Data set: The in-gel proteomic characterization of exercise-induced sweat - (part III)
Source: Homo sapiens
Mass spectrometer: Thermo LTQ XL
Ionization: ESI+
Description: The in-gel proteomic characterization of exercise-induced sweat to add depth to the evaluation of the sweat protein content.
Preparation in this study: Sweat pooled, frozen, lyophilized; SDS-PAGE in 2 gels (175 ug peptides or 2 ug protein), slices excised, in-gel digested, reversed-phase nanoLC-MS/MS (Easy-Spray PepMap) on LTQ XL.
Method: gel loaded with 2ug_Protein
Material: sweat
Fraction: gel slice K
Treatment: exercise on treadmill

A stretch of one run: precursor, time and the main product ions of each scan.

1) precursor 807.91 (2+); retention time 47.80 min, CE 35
790.10 100; 789.16 98; 693.28 83; 565.45 73; 788.37 64; 708.45 56; 747.22 47; 791.30 44; 922.38 43; 787.29 41; 907.75 40; 795.65 38; 395.29 37; 1050.82 36; 713.54 36; 1367.91 35; 1032.98 34; 1006.71 32; 770.69 29; 736.35 29; 798.34 29; 780.44 28

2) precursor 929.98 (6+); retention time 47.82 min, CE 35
960.82 100; 903.61 88; 1037.80 84; 1179.25 75; 758.55 69; 911.80 61; 1205.56 57; 1183.64 57; 964.06 53; 915.78 51; 896.38 50; 907.16 44; 1201.25 38; 1133.78 37; 1144.07 35; 898.66 35; 973.28 33; 830.67 33; 1162.11 31; 998.66 30; 759.69 30; 1033.91 30

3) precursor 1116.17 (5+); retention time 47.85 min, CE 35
1103.39 100; 1099.49 57; 1229.19 54; 1257.36 43; 959.45 42; 1446.14 36; 1089.18 34; 1100.14 30; 1097.49 30; 1304.51 28; 1056.38 27; 1213.52 25; 1096.56 24; 1172.19 23; 1101.65 23; 1039.97 23; 1168.20 23; 1321.82 20; 1230.90 18; 932.76 17; 1329.63 17; 1093.35 15

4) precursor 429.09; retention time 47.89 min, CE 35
341.11 100; 358.70 10; 318.94 6; 411.14 5

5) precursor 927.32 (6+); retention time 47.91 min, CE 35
1201.45 100; 1138.45 83; 1196.75 57; 1008.81 54; 1037.70 53; 1144.37 52; 996.72 51; 968.62 50; 1157.83 48; 882.48 48; 854.07 46; 827.41 44; 1182.01 41; 972.86 39; 903.76 38; 875.22 38; 964.31 37; 957.78 37; 758.72 36; 908.82 35; 1000.13 35; 1192.61 34

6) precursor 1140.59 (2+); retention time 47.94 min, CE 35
1123.42 100; 1118.69 70; 1306.62 46; 1117.65 37; 1807.06 35; 1110.73 31; 1022.14 30; 953.17 28; 962.03 27; 890.66 26; 1124.16 26; 1116.67 25; 1070.72 24; 1307.74 24; 1075.38 23; 1092.05 22; 1112.26 22; 1126.60 22; 1058.15 21; 1122.36 20; 824.76 19; 1195.86 17

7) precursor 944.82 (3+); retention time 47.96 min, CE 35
923.51 100; 926.11 43; 924.21 36; 900.33 34; 1081.98 33; 797.56 28; 1244.97 25; 880.88 25; 1050.96 24; 669.31 23; 929.41 23; 1344.06 23; 907.41 22; 927.03 21; 898.78 21; 930.03 21; 1451.99 21; 1090.38 21; 1063.96 21; 676.97 21; 986.54 18; 925.20 18

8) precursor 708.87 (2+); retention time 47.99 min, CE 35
690.45 100; 882.07 45; 740.61 44; 641.76 33; 691.26 30; 686.54 29; 832.23 26; 968.17 24; 689.20 24; 776.27 24; 662.93 23; 648.76 22; 585.11 22; 595.11 21; 775.20 20; 962.17 17; 575.72 16; 594.18 16; 606.63 14; 614.73 14; 672.76 13; 649.43 13

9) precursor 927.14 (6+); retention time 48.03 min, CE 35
900.48 100; 1201.56 97; 1179.47 82; 1129.68 80; 1158.13 72; 874.67 72; 882.41 72; 968.37 68; 909.14 65; 780.30 64; 1192.41 62; 894.63 56; 972.90 55; 904.56 54; 1148.53 53; 1090.61 52; 910.10 51; 836.72 47; 758.50 46; 903.82 44; 1155.73 44; 1198.40 42

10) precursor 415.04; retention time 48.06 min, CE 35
326.99 100; 396.96 11; 344.96 9; 399.17 5

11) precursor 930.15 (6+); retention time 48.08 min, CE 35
911.43 100; 1161.82 89; 1038.68 69; 1205.75 69; 1144.07 65; 801.53 62; 1039.62 61; 758.45 47; 906.67 42; 968.37 41; 1138.55 40; 1040.51 40; 898.81 39; 815.99 37; 907.36 35; 1037.75 34; 830.81 34; 846.74 32; 1097.59 28; 913.69 27; 1528.71 27; 847.65 26

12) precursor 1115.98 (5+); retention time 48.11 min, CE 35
1103.40 100; 1056.64 44; 1097.87 40; 1228.92 37; 1200.99 29; 1213.45 25; 1098.73 25; 1094.32 24; 1199.89 22; 1257.69 21; 1046.83 20; 1172.25 20; 1143.48 20; 1224.98 19; 1092.90 19; 1218.53 19; 1090.16 19; 1286.36 19; 1168.49 19; 481.38 18; 1144.94 18; 1175.62 17

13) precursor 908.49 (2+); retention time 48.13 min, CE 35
1037.63 100; 890.64 44; 760.52 26; 1038.81 23; 889.76 21; 742.24 19; 1150.66 18; 1324.91 16; 886.13 15; 962.97 11; 1227.75 11; 761.44 10; 1019.66 10; 938.27 9; 771.82 9; 647.26 9; 887.94 9; 848.97 9; 877.06 8; 1079.57 8; 1209.38 8; 778.36 7

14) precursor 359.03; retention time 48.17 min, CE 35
341.15 100; 270.04 19; 269.07 14; 327.11 10; 340.49 10; 317.97 7; 271.14 7; 287.01 6; 268.13 5; 359.01 5; 339.24 5

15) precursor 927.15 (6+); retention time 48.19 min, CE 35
894.67 100; 968.59 84; 1201.36 83; 1196.79 82; 957.83 77; 858.60 73; 1144.63 67; 972.93 62; 758.66 61; 1008.87 57; 1192.94 54; 1138.39 53; 1199.01 50; 882.41 47; 866.79 44; 964.24 44; 911.45 43; 1001.50 42; 903.75 41; 827.23 41; 900.52 39; 1179.66 38

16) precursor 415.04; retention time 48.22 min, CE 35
327.00 100; 344.81 12; 397.18 8; 396.42 6

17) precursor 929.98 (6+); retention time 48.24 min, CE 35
1205.21 100; 903.41 93; 1133.53 78; 906.83 64; 911.81 48; 1144.45 42; 904.11 41; 899.38 39; 758.50 37; 1182.43 35; 1138.58 30; 1153.04 28; 992.84 25; 961.17 24; 893.45 24; 1105.01 22; 831.22 22; 625.31 22; 1038.76 22; 1200.45 21; 858.65 21; 1110.76 21

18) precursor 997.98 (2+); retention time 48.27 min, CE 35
980.51 100; 954.40 83; 898.17 45; 968.18 45; 987.91 42; 975.69 41; 979.89 39; 884.07 38; 964.41 36; 939.18 36; 984.01 35; 1214.45 32; 970.69 32; 981.39 28; 778.61 25; 905.05 25; 1111.14 23; 1210.11 22; 885.71 22; 932.26 21; 948.57 20; 1062.38 19

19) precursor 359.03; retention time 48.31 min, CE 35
341.02 100; 270.07 19; 269.02 14; 271.10 7; 267.86 7; 358.97 7; 326.97 6; 343.13 5; 342.00 4

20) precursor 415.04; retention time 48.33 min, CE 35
326.99 100; 397.02 13; 344.92 12; 396.03 7; 399.09 5

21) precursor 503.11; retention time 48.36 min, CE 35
281.08 100; 415.22 24; 341.13 11; 485.23 11; 484.61 8; 221.08 6; 265.15 5

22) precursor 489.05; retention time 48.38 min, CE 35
401.09 100; 471.07 21; 470.36 13; 429.20 6; 452.72 4

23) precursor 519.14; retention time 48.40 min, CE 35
500.62 100; 501.31 56; 281.09 48; 425.03 24; 460.14 23; 459.12 22; 483.13 21; 503.22 18; 502.43 18; 499.14 17; 405.15 14; 473.16 13; 478.10 11; 461.35 10; 482.29 9; 475.35 8; 519.13 7; 430.71 7; 480.83 7; 498.11 6; 414.75 5; 474.02 5

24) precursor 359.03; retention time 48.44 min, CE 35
341.14 100; 270.10 25; 269.07 22; 340.34 17; 327.06 13; 358.65 9; 271.12 8; 268.10 7; 287.99 6; 287.11 6; 318.02 5; 314.84 4

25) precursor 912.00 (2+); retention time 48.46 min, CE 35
1301.85 100; 798.73 96; 1214.70 75; 804.55 73; 1215.79 47; 462.46 44; 717.43 27; 797.70 27; 575.59 24; 1302.96 23; 375.32 23; 789.48 23; 897.52 23; 646.68 22; 819.34 22; 1004.93 21; 609.36 21; 1448.88 20; 889.59 17; 1449.96 17; 1344.80 17; 885.60 17

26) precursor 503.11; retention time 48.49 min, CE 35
281.10 100; 415.23 26; 485.09 17; 341.20 15; 298.59 8; 484.31 8; 221.25 7

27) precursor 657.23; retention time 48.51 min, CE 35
366.26 100; 638.82 84; 597.94 31; 204.10 24; 542.91 23; 620.91 19; 596.84 12; 561.07 11; 274.11 11; 611.04 10; 627.20 10; 647.73 10; 639.72 9; 520.84 9; 563.17 8; 292.23 8; 510.19 7; 616.83 7; 640.67 7; 445.73 6; 637.17 6; 635.04 6

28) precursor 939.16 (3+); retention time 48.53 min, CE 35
1168.83 100; 1236.92 68; 1281.74 57; 1352.99 56; 1074.47 47; 765.39 43; 1237.88 41; 677.03 41; 893.20 40; 669.38 39; 526.49 39; 1090.74 37; 641.70 35; 768.20 35; 903.35 33; 1452.06 33; 1335.45 33; 917.10 32; 824.89 31; 1336.45 30; 1006.67 29; 919.58 29

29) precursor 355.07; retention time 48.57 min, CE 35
267.07 100; 284.93 19

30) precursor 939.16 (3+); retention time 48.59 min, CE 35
1236.76 100; 1091.00 94; 921.50 94; 1168.73 92; 1452.19 89; 1218.69 85; 1074.02 78; 1237.55 76; 669.03 75; 898.78 72; 1136.76 68; 1352.97 62; 1281.95 60; 1282.93 60; 1365.21 57; 677.26 56; 1171.03 55; 1069.76 54; 535.39 53; 1006.77 45; 765.77 41; 1169.89 41

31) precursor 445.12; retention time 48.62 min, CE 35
429.05 100; 341.19 21; 427.12 17; 386.16 5; 426.37 5

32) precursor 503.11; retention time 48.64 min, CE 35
281.07 100; 415.10 29; 485.13 17; 341.08 12; 298.89 7; 221.16 6; 484.23 6; 443.19 5; 298.18 5; 483.19 5; 444.04 4

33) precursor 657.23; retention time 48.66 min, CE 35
639.14 100; 366.13 93; 620.79 26; 611.30 26; 638.29 24; 543.15 24; 597.82 20; 274.20 19; 203.96 15; 291.80 13; 640.35 13; 593.72 11; 563.00 10; 613.44 9; 637.18 8; 648.29 8; 582.03 8; 631.02 8; 499.07 7; 270.42 7; 612.75 7; 524.45 6

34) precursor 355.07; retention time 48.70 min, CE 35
267.03 100; 284.87 20; 339.10 5

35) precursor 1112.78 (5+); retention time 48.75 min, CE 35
1253.74 100; 959.60 89; 1143.43 70; 1171.68 69; 1201.68 56; 1224.98 52; 1343.99 51; 953.46 50; 958.67 44; 1297.68 43; 1079.12 36; 1179.82 34; 1053.91 34; 1193.11 33; 1052.71 32; 951.93 32; 1220.94 31; 1437.82 31; 1439.57 31; 1243.13 31; 1562.03 29; 1076.67 29

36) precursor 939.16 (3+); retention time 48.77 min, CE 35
1074.71 100; 1237.91 91; 1168.81 90; 1364.80 87; 1091.50 76; 921.49 75; 1348.02 73; 922.21 73; 1236.41 61; 526.70 61; 1169.80 60; 1352.79 59; 669.61 59; 798.49 54; 1452.98 54; 1006.56 49; 676.89 48; 1281.67 45; 584.87 45; 893.65 42; 1286.77 39; 1125.83 39

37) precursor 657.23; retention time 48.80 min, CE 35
639.29 100; 366.28 99; 638.51 78; 542.73 50; 204.13 41; 597.83 39; 636.55 31; 616.05 28; 274.13 25; 640.30 25; 621.00 22; 291.87 22; 495.21 17; 637.36 16; 521.06 14; 525.43 13; 647.77 13; 543.43 13; 559.26 12; 628.05 12; 561.14 12; 533.45 11

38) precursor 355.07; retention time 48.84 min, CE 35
267.06 100; 284.99 17

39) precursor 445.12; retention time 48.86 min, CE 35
429.05 100; 341.08 19; 427.16 12; 386.01 7; 426.49 4

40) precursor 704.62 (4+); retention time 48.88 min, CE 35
768.12 100; 641.64 59; 824.65 53; 874.19 52; 686.21 52; 890.87 48; 585.12 47; 677.13 44; 732.47 42; 687.20 35; 960.34 30; 733.08 27; 874.90 26; 769.03 24; 535.32 23; 668.05 23; 897.56 22; 765.51 19; 825.48 16; 759.11 15; 726.73 14; 526.46 13

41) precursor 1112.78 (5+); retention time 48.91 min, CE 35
1253.10 100; 1196.36 99; 1225.30 90; 1201.30 77; 1197.11 64; 1281.64 60; 1343.98 52; 999.09 52; 1053.33 48; 1254.12 47; 1090.64 46; 1438.14 44; 1259.05 44; 932.71 43; 1095.09 41; 1252.18 41; 1202.30 41; 1220.73 40; 1207.69 38; 1175.74 37; 1191.80 33; 1612.52 32

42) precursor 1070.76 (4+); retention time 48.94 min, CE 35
1042.56 100; 1041.55 80; 1052.78 59; 1051.89 52; 1026.94 44; 1290.23 38; 670.66 37; 1026.02 35; 955.02 30; 1024.91 29; 1049.25 27; 1208.37 26; 1037.91 26; 1016.70 23; 1466.28 22; 1029.72 21; 1341.60 21; 857.65 20; 1159.52 19; 1293.55 18; 1053.77 16; 1130.87 16

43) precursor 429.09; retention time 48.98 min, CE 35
341.02 100; 358.68 9; 411.02 7; 318.95 5; 357.91 5

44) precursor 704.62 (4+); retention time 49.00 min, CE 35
767.91 100; 732.55 87; 686.18 82; 687.24 79; 874.22 76; 768.63 61; 585.09 60; 641.66 59; 825.06 54; 960.27 50; 645.13 49; 676.97 42; 646.08 39; 449.37 37; 890.63 33; 824.43 33; 726.67 32; 684.29 31; 591.19 29; 668.67 29; 857.56 27; 499.72 24

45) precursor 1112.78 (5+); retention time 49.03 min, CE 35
1438.13 100; 1171.32 95; 1192.32 93; 1225.77 86; 959.88 81; 1175.60 75; 1004.58 74; 1247.47 71; 836.65 67; 1561.86 65; 1094.56 63; 1277.89 61; 1281.29 55; 1297.46 54; 1224.80 52; 1213.22 51; 1201.74 50; 1557.87 49; 1098.17 47; 1221.03 47; 1172.01 47; 911.54 46

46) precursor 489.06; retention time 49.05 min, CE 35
401.07 100; 471.16 18; 470.29 11; 375.23 5; 430.06 4

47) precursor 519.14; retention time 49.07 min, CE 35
501.14 100; 281.12 68; 478.05 29; 459.89 27; 500.10 25; 503.21 19; 502.52 18; 458.99 12; 482.75 11; 425.17 11; 405.24 10; 382.80 8; 415.19 8; 491.17 8; 499.35 8; 437.12 7; 424.50 7; 476.92 7; 489.28 7; 333.45 6; 457.23 6; 498.50 6

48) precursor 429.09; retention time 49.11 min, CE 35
341.06 100; 358.78 7; 319.05 5; 411.09 5

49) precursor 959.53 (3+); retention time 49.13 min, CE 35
1014.36 100; 1259.94 96; 938.00 81; 1215.00 81; 941.01 76; 844.98 67; 912.99 64; 892.88 62; 941.87 54; 930.85 50; 944.99 50; 915.61 44; 927.24 42; 1210.38 36; 1234.38 35; 591.02 33; 855.18 32; 901.72 27; 1149.96 25; 828.47 25; 1647.89 24; 717.96 23

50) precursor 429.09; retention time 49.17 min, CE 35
341.11 100; 358.78 11; 319.03 6; 411.08 6

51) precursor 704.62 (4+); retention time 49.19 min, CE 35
768.28 100; 824.65 55; 677.06 44; 732.50 41; 733.23 39; 874.29 33; 585.08 32; 890.62 31; 641.38 28; 686.64 27; 687.44 24; 875.06 23; 526.37 22; 535.56 22; 960.21 20; 909.83 18; 642.17 18; 575.94 18; 825.42 17; 645.64 15; 857.89 15; 667.98 14

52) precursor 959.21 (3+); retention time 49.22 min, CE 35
939.28 100; 782.69 87; 916.55 85; 871.93 80; 927.12 75; 942.42 69; 1260.02 66; 941.41 64; 938.33 61; 1054.02 55; 774.14 52; 902.18 51; 928.18 51; 764.82 49; 1198.48 49; 740.84 49; 922.91 48; 845.41 48; 933.45 48; 795.55 46; 1365.68 45; 895.69 44

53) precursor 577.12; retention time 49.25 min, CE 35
558.89 100; 221.18 42; 355.22 40; 489.25 24; 557.24 20; 281.00 19; 517.93 18; 560.10 16; 463.19 15; 415.13 15; 483.02 10; 541.03 10; 519.36 10; 461.09 9; 450.40 9; 341.04 7; 267.01 7; 481.18 7; 462.17 6; 447.11 6; 441.20 6; 478.52 6

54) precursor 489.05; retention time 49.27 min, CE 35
401.02 100; 471.30 28; 470.38 14; 430.18 7; 453.11 6; 395.09 5; 417.62 4

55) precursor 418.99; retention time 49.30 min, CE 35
401.11 100; 400.39 30; 330.09 24; 329.11 19; 331.03 14; 324.96 14; 403.17 13; 358.95 9; 360.03 8; 304.56 8; 347.48 8; 374.38 7; 418.89 7; 328.16 6; 372.91 6; 383.28 6; 378.02 6; 402.42 5; 375.36 5; 399.37 5; 390.99 5; 398.50 5

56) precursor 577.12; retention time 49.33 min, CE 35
558.94 100; 281.21 28; 355.02 26; 517.91 26; 489.00 21; 557.92 20; 221.18 19; 483.27 16; 535.70 15; 516.76 13; 559.94 13; 463.15 9; 531.13 9; 415.10 9; 504.27 9; 540.94 9; 440.94 8; 539.15 8; 553.95 6; 533.55 6; 549.09 5; 567.28 5

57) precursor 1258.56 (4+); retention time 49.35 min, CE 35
1858.67 100; 1185.33 99; 1228.16 95; 1361.10 76; 1460.38 75; 1500.44 57; 1514.56 55; 984.82 53; 1236.16 50; 1968.05 50; 1404.65 44; 1458.37 43; 1778.14 38; 1704.29 38; 1143.95 36; 1204.32 35; 1213.49 35; 1112.18 34; 1219.99 33; 1226.00 32; 1222.83 31; 1175.92 28

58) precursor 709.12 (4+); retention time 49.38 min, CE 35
882.20 100; 776.16 98; 691.23 96; 690.39 81; 677.07 73; 641.68 47; 585.13 46; 968.59 44; 740.62 42; 896.34 38; 649.96 35; 799.56 35; 741.79 34; 663.00 34; 649.19 34; 595.13 33; 645.97 32; 832.48 31; 664.57 28; 632.74 27; 685.27 23; 536.01 23

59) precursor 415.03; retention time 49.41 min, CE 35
327.05 100; 344.92 12; 397.06 9; 396.22 5; 398.91 4

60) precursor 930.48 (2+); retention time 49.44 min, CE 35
911.36 100; 912.27 81; 907.10 67; 1220.94 47; 918.51 46; 962.16 41; 758.64 40; 1297.34 33; 1144.40 32; 1019.75 30; 1201.11 28; 1159.49 27; 854.09 27; 1171.54 26; 1133.94 26; 1094.54 24; 1040.90 23; 1179.33 23; 1102.38 23; 1206.23 22; 1203.30 22; 1037.95 21

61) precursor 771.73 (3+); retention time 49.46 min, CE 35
753.33 100; 1019.58 55; 712.01 48; 754.22 37; 734.81 34; 1036.38 32; 670.37 30; 1083.83 28; 723.24 28; 720.57 23; 750.75 23; 725.94 22; 794.96 21; 752.56 21; 1020.73 20; 674.38 19; 836.22 18; 735.51 17; 811.81 16; 652.96 15; 1093.22 15; 585.12 15

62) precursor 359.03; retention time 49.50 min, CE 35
341.01 100; 270.06 21; 269.01 14; 287.99 9; 271.11 7; 327.05 7; 268.17 6; 341.98 6; 287.00 5

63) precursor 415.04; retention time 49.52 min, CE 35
326.96 100; 344.89 13; 396.96 12; 399.21 4
